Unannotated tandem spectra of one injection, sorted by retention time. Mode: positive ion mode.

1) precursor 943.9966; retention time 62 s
mz,intensity
314.9849,155
317.9381,102
445.0118,94
589.7717,76
598.4706,121
622.8580,53
661.8558,71
703.8802,89
705.1839,123
715.0187,49
725.2485,124
744.1161,81
744.9595,47
748.7206,54
817.8253,130
879.5773,62
922.0048,62
944.0004,999

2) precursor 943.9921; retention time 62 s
mz,intensity
512.7902,92
517.8774,81
542.2205,97
623.7855,68
631.8141,57
680.7054,49
689.9596,104
692.8622,73
698.5122,87
719.0649,89
722.9512,79
743.2799,52
746.9436,47
766.6397,80
791.9598,145
799.0410,45
823.6891,76
943.9941,999

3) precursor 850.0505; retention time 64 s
mz,intensity
360.0996,75
516.6670,59
525.4854,81
531.4033,108
541.4092,56
545.8853,49
572.8002,62
600.4923,76
604.9595,56
624.4802,79
627.4081,69
652.3457,104
701.9166,63
704.0217,54
740.6921,57
807.9040,53
807.9971,999
808.9937,134
809.9954,66

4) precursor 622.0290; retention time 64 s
mz,intensity
333.9434,53
336.0722,53
347.3036,109
348.3155,82
384.8770,97
388.9684,113
390.0840,145
393.0455,71
409.1656,81
410.8680,77
437.0341,71
438.9627,47
457.7890,110
476.0135,80
477.9973,67
481.3754,129
494.8428,47
509.9194,36
514.1432,126
539.9939,66
549.5058,45
551.0447,118
557.9976,76
579.2187,82
622.0330,999

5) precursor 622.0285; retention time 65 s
mz,intensity
206.9699,46
265.9461,78
280.0864,94
324.0209,73
330.9868,55
331.9661,52
333.2956,66
336.0709,66
336.9353,47
347.3078,101
357.9745,51
360.9709,42
384.9719,97
385.9996,91
391.1395,56
401.0078,80
403.8846,51
406.9416,85
413.9784,110
415.9638,55
421.0491,53
460.9593,52
465.8338,52
494.0007,55
508.0596,64
509.0674,43
517.8698,61
525.9807,45
529.8879,42
537.0961,54
540.0159,244
542.0245,98
601.8845,63
602.0200,61
620.2335,62
622.0325,999

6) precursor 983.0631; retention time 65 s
mz,intensity
299.0638,47
302.9463,94
309.1999,111
508.8182,67
546.1086,65
582.2122,59
582.9158,76
593.8381,47
619.7773,65
709.8594,114
712.1835,76
714.7780,63
722.7820,67
742.0677,56
751.0464,71
763.2535,44
809.7582,92
820.0010,65
829.9046,67
863.7374,43
922.0153,999
923.0045,204
923.0649,99
924.0122,55
943.9879,43

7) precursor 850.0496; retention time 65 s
mz,intensity
259.1153,76
272.9914,59
349.8727,101
356.9449,81
358.9908,93
452.8871,82
464.0483,70
489.9070,104
502.8787,65
533.0280,52
552.7753,81
561.6136,56
569.0047,105
581.9946,78
590.4266,58
594.7508,52
595.1415,46
607.9092,49
609.8694,51
622.8003,67
647.8475,57
667.9471,46
673.2437,59
675.9595,42
696.9825,63
746.6821,59
797.8981,44
799.8840,53
808.0022,999
809.0089,243
810.0016,150
810.4196,61
814.3129,68
823.0488,56

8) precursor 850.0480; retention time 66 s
mz,intensity
256.0503,136
264.1381,88
328.0711,89
420.9909,64
477.8708,76
507.0262,86
525.0356,113
528.8885,75
534.7902,56
536.9733,68
540.1681,67
548.8426,75
551.9934,103
560.1870,80
563.9518,80
579.8023,86
588.0107,151
601.9906,94
613.0110,109
626.7282,132
627.7496,65
656.1396,76
656.8963,86
667.0414,64
668.6226,113
671.9150,92
675.9935,60
686.9261,90
696.9175,73
722.0519,65
744.5789,52
751.7983,80
756.0433,98
773.9669,59
808.0021,999
809.9991,55

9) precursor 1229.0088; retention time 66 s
mz,intensity
655.3960,96
724.6276,62
764.9469,73
766.9891,103
811.6849,120
843.8182,55
849.9205,62
890.8816,51
923.6663,82
941.5975,77
944.0267,125
960.0186,54
1011.7227,85
1096.9730,103
1097.3907,60
1229.0099,999

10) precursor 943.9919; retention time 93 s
mz,intensity
199.0583,69
279.1971,63
332.0859,92
341.9698,101
425.4750,82
448.7175,38
487.9561,52
610.0775,61
616.5354,78
627.9923,35
628.8057,49
644.0096,70
652.4077,59
654.9733,36
683.0949,34
687.8071,69
690.4798,96
692.7100,40
708.9146,50
716.6475,38
727.9451,45
735.7726,120
737.0869,69
747.9249,39
807.3387,59
891.6876,37
943.9937,999

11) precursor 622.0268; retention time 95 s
mz,intensity
260.1189,66
264.0720,86
285.0475,60
322.9366,89
328.0068,105
334.1119,59
347.3093,45
353.9502,84
354.1260,59
385.9582,57
394.9653,71
420.8766,101
424.6932,46
437.9431,47
448.9250,32
450.2339,81
455.9845,75
478.8730,44
481.1243,71
502.7251,49
514.0518,37
523.9366,45
546.0546,47
622.0277,999

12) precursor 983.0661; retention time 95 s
mz,intensity
341.0171,83
511.0361,91
534.8732,49
578.8654,54
597.1852,63
604.8338,48
606.9645,107
630.6666,82
630.8956,57
676.7714,41
687.8415,78
690.1016,76
696.6789,53
776.9493,107
788.7917,61
804.4557,61
815.9047,98
836.7566,82
850.9691,51
868.9233,60
892.9677,47
922.0091,999
923.0071,100
923.0762,58
924.0044,161
944.0106,67

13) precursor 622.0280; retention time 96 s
mz,intensity
186.9637,89
199.9679,51
293.1871,67
297.1343,89
333.2996,76
352.9295,50
357.1960,76
365.1447,99
376.9633,65
393.9650,107
394.9810,68
399.0093,80
400.9524,61
401.9511,50
416.0039,83
427.1148,93
434.1078,47
435.8553,46
446.8653,70
455.9716,151
456.0139,47
474.9011,72
476.0058,40
489.0944,52
500.1961,85
504.9899,64
514.1725,44
520.8956,63
539.9120,100
540.0134,177
548.0493,47
558.0183,64
603.2510,52
606.4020,58
607.1940,49
622.0290,999

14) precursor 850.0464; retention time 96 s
mz,intensity
339.9358,70
348.3264,64
402.8643,46
446.8041,45
482.9749,81
518.8793,62
526.8399,82
532.9356,66
566.9752,81
588.8685,58
593.4877,89
596.7815,73
613.8347,61
645.7985,58
650.9445,69
660.7747,61
668.6938,56
672.6529,47
675.9822,98
713.6864,46
737.7977,87
738.3055,50
752.8113,57
807.9981,999
809.0067,228
810.0311,59
817.1443,110

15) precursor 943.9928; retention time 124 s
mz,intensity
175.0314,62
424.4899,81
424.7248,57
431.8923,46
498.4935,83
502.1938,30
540.8698,79
570.8480,53
573.4752,117
624.8748,39
647.9412,58
650.9425,48
673.9217,110
686.9929,32
706.8870,27
710.6330,41
727.1715,44
734.2571,69
755.9220,54
775.2021,35
782.1328,113
822.7108,34
834.8978,41
888.3712,60
921.9856,44
943.9909,999

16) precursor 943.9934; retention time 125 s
mz,intensity
422.7693,40
503.1969,46
515.0666,77
524.9304,44
591.8685,72
626.0327,53
656.3934,39
657.8191,54
667.4553,73
668.3318,108
673.9730,80
696.7062,68
698.9677,92
702.5024,122
710.8373,70
732.8845,39
735.7904,50
797.9843,109
943.9904,999

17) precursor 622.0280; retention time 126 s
mz,intensity
261.1172,157
271.9730,104
274.9359,73
292.9161,89
302.2553,101
307.9233,95
311.0669,61
314.8917,84
333.2916,70
333.9449,95
343.1938,144
353.1323,174
390.8954,118
402.9983,122
406.8733,53
407.9756,108
410.8450,108
419.8282,115
421.2256,134
442.6612,108
447.9229,128
462.8417,89
464.2871,61
476.9151,142
488.9305,110
523.1666,75
530.9427,107
530.9951,78
540.0047,90
540.0462,69
541.0093,95
541.8061,118
554.1083,53
587.7957,60
595.0001,105
622.0293,999

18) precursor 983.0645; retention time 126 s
mz,intensity
209.0771,135
372.1046,213
431.0888,69
441.1696,86
524.8314,78
530.1166,69
585.8605,81
608.8365,94
620.7238,86
621.9338,50
658.2765,108
689.8237,105
711.1957,91
745.5614,103
788.8604,50
813.0571,66
831.1898,72
842.3846,73
874.8586,77
887.1207,59
922.0091,999
923.0035,274
924.0174,105

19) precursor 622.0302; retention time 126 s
mz,intensity
234.9982,87
267.9388,49
333.3007,101
347.2994,55
376.9766,69
391.0262,97
397.2144,64
400.8822,58
413.9594,69
415.2651,77
445.9238,140
446.2765,80
455.9757,73
457.9823,67
460.9771,80
464.8732,53
476.0037,105
479.0585,66
526.1835,67
540.0168,69
558.0209,70
622.0258,999

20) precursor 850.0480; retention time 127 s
mz,intensity
272.0327,81
288.0915,57
430.9124,57
472.8761,59
476.9499,122
483.0203,58
510.9046,69
580.1120,40
597.9979,57
611.9459,54
635.2435,72
665.9744,57
675.9736,57
748.7794,67
808.0027,999
809.0071,286
830.7008,58

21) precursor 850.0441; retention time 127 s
mz,intensity
211.1011,172
262.8962,145
284.9910,172
300.1176,79
310.3030,47
324.9209,96
375.0267,89
375.2288,83
390.1084,142
434.9663,64
526.7089,66
537.0456,89
580.4276,108
594.1193,51
599.9437,74
607.9529,94
614.4631,142
636.1421,70
639.0441,70
644.1553,75
649.9633,45
660.9928,81
668.0267,52
710.9982,94
712.1300,104
732.8203,68
807.9984,999
809.0027,298
810.0303,63
821.7687,70
832.9138,49

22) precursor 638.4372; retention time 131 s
mz,intensity
139.9939,44
256.1138,75
274.1309,250
276.1356,71
292.1356,231
302.2492,348
303.2568,74
347.3055,999
348.3039,263
352.0269,67
352.8824,88
366.8987,51
374.0986,53
375.0096,44
375.1667,46
375.9445,96
383.0000,75
398.0330,78
406.8564,54
421.9328,144
424.4665,84
441.9075,55
467.9841,75
504.9378,67
531.0520,121
534.2130,76
558.9387,119
564.9163,52
596.8828,60
603.4058,71
604.4203,59
615.2049,61
638.4312,200

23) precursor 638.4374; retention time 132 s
mz,intensity
204.1749,104
246.1610,88
274.1291,392
275.1368,132
276.0968,77
276.9328,71
302.2504,453
322.8567,101
323.0687,146
341.1884,69
347.3020,999
348.2998,140
348.3265,102
370.9167,123
370.9739,124
374.9464,110
378.9167,91
392.8955,88
396.9107,68
399.0627,99
399.9011,112
405.8797,109
420.9486,98
444.7891,127
454.9093,143
455.2056,68
458.1064,109
476.9825,137
480.7605,115
493.4982,107
522.1982,109
561.2629,71
582.7330,127
582.7963,87
586.2747,69
621.4226,123

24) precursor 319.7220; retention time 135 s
mz,intensity
169.0985,119
180.9567,142
200.0990,97
211.0038,82
212.0943,177
228.1216,173
236.0672,81
246.1317,673
247.1061,141
256.1158,745
257.0969,97
258.0521,70
274.1299,999
275.1329,98
277.9691,72
284.2403,171
288.0639,136
302.2486,385
302.8826,49
305.1842,67

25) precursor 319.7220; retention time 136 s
mz,intensity
192.0649,79
192.1042,163
199.1825,99
210.1110,190
219.0178,87
228.1187,109
229.0149,112
229.1240,104
239.1064,70
246.1311,318
256.1198,696
274.1278,999
274.1709,66
275.1340,162
282.9862,58
287.1404,77
292.1328,60
299.0006,72
300.2392,54
302.2470,301
303.1943,72
304.2469,44
317.2515,72

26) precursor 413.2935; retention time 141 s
mz,intensity
236.1620,55
247.0781,86
274.8488,72
303.1004,75
310.9452,89
313.2236,51
319.1253,109
320.2594,999
321.2531,67
331.2211,81
338.9262,85
339.2166,135
345.0087,160
365.1436,116
387.0485,62

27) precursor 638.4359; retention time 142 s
mz,intensity
229.1220,50
230.1447,41
246.1345,40
247.9822,45
248.0789,50
274.1273,251
275.1287,50
276.1210,55
292.1411,61
302.2487,365
303.2538,81
347.3047,999
348.3058,257
409.0684,44
421.0844,51
459.8580,41
477.1995,42
516.0915,60
533.9680,42
620.4168,89
638.4375,66

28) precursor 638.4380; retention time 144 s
mz,intensity
246.1397,50
256.1201,43
274.1291,224
275.1321,48
302.2484,311
303.2560,44
314.1188,41
347.3056,999
348.3085,189
602.4163,72

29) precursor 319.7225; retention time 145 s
mz,intensity
188.9575,41
210.1125,82
226.0986,50
228.0912,41
228.1221,166
235.1981,43
246.1327,130
247.1343,55
256.1172,999
257.1200,110
274.1289,781
275.1262,80
301.7126,92
302.2484,189
303.2487,73
310.7341,54
317.2088,92

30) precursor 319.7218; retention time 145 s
mz,intensity
210.1110,55
227.1145,50
228.1251,318
229.1273,40
246.1326,141
256.1178,523
257.1252,124
274.1281,999
275.1302,159
276.1353,49
294.1518,44
302.2460,199
303.2499,74

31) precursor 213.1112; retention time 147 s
mz,intensity
173.0977,999
176.1543,756
180.0958,655
182.1132,730
199.1492,646
200.1521,722
202.0974,428
211.1153,504

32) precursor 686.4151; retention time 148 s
mz,intensity
242.0750,92
246.1307,136
251.1295,109
274.1342,269
317.9281,102
326.9311,94
335.0454,97
347.3030,111
356.0688,78
358.9524,106
359.0255,94
388.0733,194
401.0888,182
403.9069,129
451.1105,109
456.9182,83
461.1257,90
462.7975,95
475.1516,97
486.2095,133
490.2833,106
494.2083,131
519.0183,150
525.1049,107
538.0884,133
542.8290,114
546.0676,112
553.1082,136
557.2335,182
566.1982,73
567.8643,87
570.0824,107
593.3790,999
594.3967,257
627.0804,126
662.7208,95

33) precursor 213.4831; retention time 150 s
mz,intensity
167.0635,308
175.1083,219
176.1097,388
185.0708,383
195.1110,215
199.1570,887
210.1112,999
211.1162,247

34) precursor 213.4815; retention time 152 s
mz,intensity
167.0614,228
169.1041,220
171.1237,500
173.1296,484
180.1335,263
185.0699,999
186.1095,220
194.1179,492
195.0509,295
196.1301,220
198.0627,201
200.1594,201
210.1154,881

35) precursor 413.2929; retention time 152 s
mz,intensity
173.1323,59
178.0140,46
184.1236,102
189.1658,51
198.0933,59
199.1460,77
208.1858,106
222.1131,69
229.0712,93
234.1092,73
246.0764,85
261.9946,63
263.0847,85
267.1744,79
271.9977,106
275.0680,73
275.1266,58
277.0924,51
278.9628,76
297.0929,113
301.0791,75
303.1938,67
320.2210,51
320.2571,999
321.2637,96
322.2312,47
325.1310,78
332.2261,55
339.2129,60
343.1767,45
350.1342,75
356.1627,106
369.2328,52
383.2307,42

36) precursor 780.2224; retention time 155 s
mz,intensity
274.1279,86
301.0677,152
301.7109,308
310.7150,999
311.0501,126
311.2229,226
320.2197,215
347.3122,318
366.3263,150
388.9815,124
426.1211,97
455.4544,244
470.4945,141
473.8808,154
502.4816,146
504.4198,476
505.4231,158
519.5177,190
526.9709,219
533.8823,124
543.2570,93
556.1363,103
588.5746,207
597.9641,122
632.2595,131
661.8659,177
689.2729,122
698.1951,167
700.9474,97
707.9166,122
708.2770,95
714.3541,146
741.9849,166
766.2771,88
767.8539,99
777.2070,127

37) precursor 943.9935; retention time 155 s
mz,intensity
301.0703,355
376.9359,92
442.4591,96
460.9984,185
466.8730,66
521.9625,77
525.0056,96
545.8784,111
558.8129,64
588.9875,80
591.9225,108
596.9028,93
616.0681,177
631.5942,134
634.8975,83
641.9247,130
653.5276,157
654.5439,127
656.9536,85
658.7779,70
660.4152,83
674.9584,116
684.7869,77
692.6080,123
699.1357,112
707.1825,73
769.3737,111
784.8992,66
807.8494,69
814.0726,65
829.7349,74
832.9934,95
861.1152,95
883.2444,112
933.3555,119
943.9906,999

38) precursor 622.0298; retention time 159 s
mz,intensity
301.0725,115
313.1038,77
314.8071,78
317.1083,96
335.1859,79
338.1197,80
374.9889,80
384.1544,61
385.1486,125
406.9472,76
411.1911,70
413.1687,80
413.9961,77
415.9663,109
427.1060,79
458.9973,70
464.9704,70
470.8363,66
472.9774,80
477.0714,77
478.0002,73
478.5420,70
481.2280,61
512.8501,92
516.1717,89
519.1758,86
527.0281,86
540.0011,282
541.0282,57
547.1976,69
556.1584,61
558.0269,79
559.0149,59
595.1561,84
599.8190,61
622.0260,999

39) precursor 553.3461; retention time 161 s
mz,intensity
226.0936,162
236.0293,143
249.9879,136
271.1011,96
282.0519,176
289.1846,114
295.1169,126
306.1436,108
312.9135,182
316.9850,111
327.0975,125
333.0083,97
337.1614,105
342.2131,130
361.1948,91
365.1161,123
366.9976,117
378.2271,999
378.2763,120
379.2240,160
380.2367,103
392.2435,97
396.2398,393
400.1841,91
402.1852,154
408.1628,117
422.1795,105
426.1613,119
433.0554,92
438.8574,92
442.2248,119
445.2187,100
449.1710,120
460.2839,97
465.2058,126
526.2557,174

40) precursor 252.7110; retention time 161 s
mz,intensity
173.1282,220
185.1244,452
185.1646,696
189.1269,297
199.1573,999
201.1653,458
206.1526,416
210.9541,196
217.1581,761
220.1248,369
221.1470,529
222.1870,482
231.0300,458
232.2040,589
234.9540,214

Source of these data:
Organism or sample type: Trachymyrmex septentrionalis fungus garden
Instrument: maXis
Material: fungus garden
Method: C18 reversed phase, ESI, maXis Q-TOF
Extract: dichloromethane/methanol
Data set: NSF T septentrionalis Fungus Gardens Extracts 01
